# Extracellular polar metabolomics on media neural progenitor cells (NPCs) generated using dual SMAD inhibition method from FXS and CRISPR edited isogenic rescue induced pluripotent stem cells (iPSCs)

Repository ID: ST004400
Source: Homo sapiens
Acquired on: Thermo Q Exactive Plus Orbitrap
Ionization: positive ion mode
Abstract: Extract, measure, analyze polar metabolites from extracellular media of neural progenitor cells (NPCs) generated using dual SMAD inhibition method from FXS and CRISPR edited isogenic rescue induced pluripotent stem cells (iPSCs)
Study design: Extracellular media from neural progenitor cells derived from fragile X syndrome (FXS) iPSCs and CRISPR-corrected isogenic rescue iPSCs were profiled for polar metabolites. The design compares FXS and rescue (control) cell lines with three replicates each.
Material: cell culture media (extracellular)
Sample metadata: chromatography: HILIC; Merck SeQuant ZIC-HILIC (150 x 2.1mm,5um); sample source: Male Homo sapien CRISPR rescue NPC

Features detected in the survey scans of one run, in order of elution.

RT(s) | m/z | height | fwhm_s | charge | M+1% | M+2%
381 | 118.081 | 3.1e5 | 34 | - | - | -
381 | 316.190 | 1.7e5 | 21 | - | - | -
381 | 199.086 | 9.9e4 | 37 | - | - | -
381 | 160.181 | 9.3e4 | 31 | - | - | -
381 | 161.128 | 8.0e4 | 29 | - | - | -
381 | 108.045 | 7.8e4 | 37 | - | - | -
383 | 133.097 | 2.1e5 | 103 | - | - | -
383 | 277.199 | 1.6e5 | 49 | - | - | -
383 | 178.107 | 1.5e5 | 10 | - | - | -
383 | 279.093 | 1.4e5 | 74 | - | - | -
383 | 247.106 | 1.4e5 | 86 | - | - | -
383 | 284.196 | 1.1e5 | 43 | - | - | -
383 | 179.154 | 7.8e4 | 14 | - | - | -
384 | 190.144 | 3.7e5 | 16 | - | - | -
384 | 198.079 | 3.0e5 | 43 | - | - | -
384 | 89.108 | 2.9e5 | 41 | - | - | -
384 | 118.092 | 2.7e5 | 14 | - | - | -
384 | 112.100 | 2.2e5 | 11 | - | - | -
384 | 141.066 | 2.0e5 | 73 | - | - | -
384 | 167.093 | 1.5e5 | 96 | - | - | -
384 | 170.092 | 1.5e5 | 9 | - | - | -
384 | 160.097 | 1.4e5 | 37 | - | - | -
384 | 278.123 | 1.3e5 | 16 | - | - | -
384 | 137.082 | 1.2e5 | 69 | - | - | -
384 | 108.068 | 1.2e5 | 39 | - | - | -
384 | 365.157 | 1.2e5 | 24 | - | - | -
384 | 356.002 | 1.1e5 | 10 | - | - | -
384 | 137.107 | 1.0e5 | 76 | - | - | -
384 | 197.092 | 9.7e4 | 40 | - | - | -
384 | 212.086 | 9.3e4 | 14 | - | - | -
384 | 200.058 | 9.2e4 | 16 | - | - | -
384 | 72.076 | 6.6e4 | 7 | - | - | -
384 | 117.139 | 5.8e4 | 23 | - | - | -
384 | 186.160 | 5.8e4 | 17 | - | - | -
386 | 96.081 | 4.3e5 | 103 | - | - | -
386 | 158.129 | 3.4e5 | 73 | - | - | -
386 | 198.124 | 3.4e5 | 19 | - | - | -
386 | 196.064 | 2.1e5 | 14 | - | - | -
386 | 155.154 | 2.1e5 | 33 | - | - | -
386 | 238.086 | 1.8e5 | 16 | - | - | -
386 | 101.071 | 1.5e5 | 64 | - | - | -
386 | 182.117 | 1.3e5 | 14 | - | - | -
386 | 212.084 | 1.3e5 | 34 | - | - | -
386 | 246.181 | 1.2e5 | 17 | - | - | -
386 | 212.105 | 1.2e5 | 16 | - | - | -
386 | 77.042 | 1.1e5 | 11 | - | - | -
386 | 354.078 | 1.0e5 | 10 | - | - | -
386 | 176.139 | 9.6e4 | 14 | - | - | -
386 | 225.123 | 8.0e4 | 9 | - | - | -
386 | 142.123 | 7.5e4 | 21 | - | - | -
386 | 103.123 | 7.5e4 | 30 | - | - | -
386 | 383.217 | 6.3e4 | 19 | - | - | -
386 | 260.113 | 5.8e4 | 7 | - | - | -
387 | 222.108 | 3.5e5 | 17 | - | - | -
387 | 226.107 | 3.0e5 | 17 | - | - | -
387 | 222.116 | 2.5e5 | 14 | - | - | -
387 | 160.108 | 2.4e5 | 14 | - | - | -
387 | 91.055 | 2.2e5 | 19 | - | - | -
387 | 223.074 | 2.0e5 | 17 | - | - | -
387 | 339.373 | 1.9e5 | 77 | - | - | -
387 | 320.143 | 1.8e5 | 14 | - | - | -
387 | 180.113 | 1.6e5 | 39 | - | - | -
387 | 409.183 | 1.2e5 | 71 | - | - | -
387 | 210.112 | 1.1e5 | 100 | - | - | -
387 | 453.209 | 1.1e5 | 59 | - | - | -
387 | 356.184 | 1.1e5 | 11 | - | - | -
387 | 257.113 | 1.0e5 | 33 | - | - | -
387 | 278.247 | 9.7e4 | 17 | - | - | -
387 | 333.169 | 9.6e4 | 17 | - | - | -
387 | 236.035 | 9.5e4 | 60 | - | - | -
387 | 541.262 | 8.7e4 | 20 | - | - | -
387 | 220.133 | 8.6e4 | 9 | - | - | -
387 | 163.144 | 7.8e4 | 13 | - | - | -
387 | 169.133 | 6.2e4 | 13 | - | - | -
389 | 162.050 | 4.0e5 | 16 | - | - | -
389 | 298.161 | 3.1e5 | 13 | - | - | -
389 | 314.138 | 1.9e5 | 11 | - | - | -
389 | 73.078 | 1.6e5 | 13 | - | - | -
389 | 112.076 | 9.2e4 | 40 | - | - | -
389 | 300.201 | 9.0e4 | 44 | - | - | -
389 | 188.092 | 8.8e4 | 47 | - | - | -
389 | 313.175 | 7.4e4 | 9 | - | - | -
390 | 119.084 | 3.6e5 | 14 | - | - | -
390 | 190.107 | 2.7e5 | 49 | - | - | -
390 | 374.213 | 2.3e5 | 10 | - | - | -
390 | 118.098 | 1.3e5 | 11 | - | - | -
390 | 162.076 | 1.1e5 | 47 | - | - | -
390 | 221.074 | 9.8e4 | 21 | - | - | -
390 | 122.096 | 9.5e4 | 11 | - | - | -
390 | 500.296 | 7.7e4 | 6 | - | - | -
390 | 72.075 | 7.2e4 | 6 | - | - | -
391 | 144.113 | 4.5e5 | 76 | - | - | -
391 | 202.107 | 1.2e5 | 79 | - | - | -
391 | 219.080 | 1.0e5 | 40 | - | - | -
391 | 212.104 | 9.0e4 | 31 | - | - | -
391 | 119.092 | 9.0e4 | 19 | - | - | -
391 | 128.082 | 8.9e4 | 19 | - | - | -
391 | 182.190 | 7.4e4 | 13 | - | - | -
391 | 178.072 | 6.7e4 | 14 | - | - | -
391 | 181.133 | 5.9e4 | 14 | - | - | -
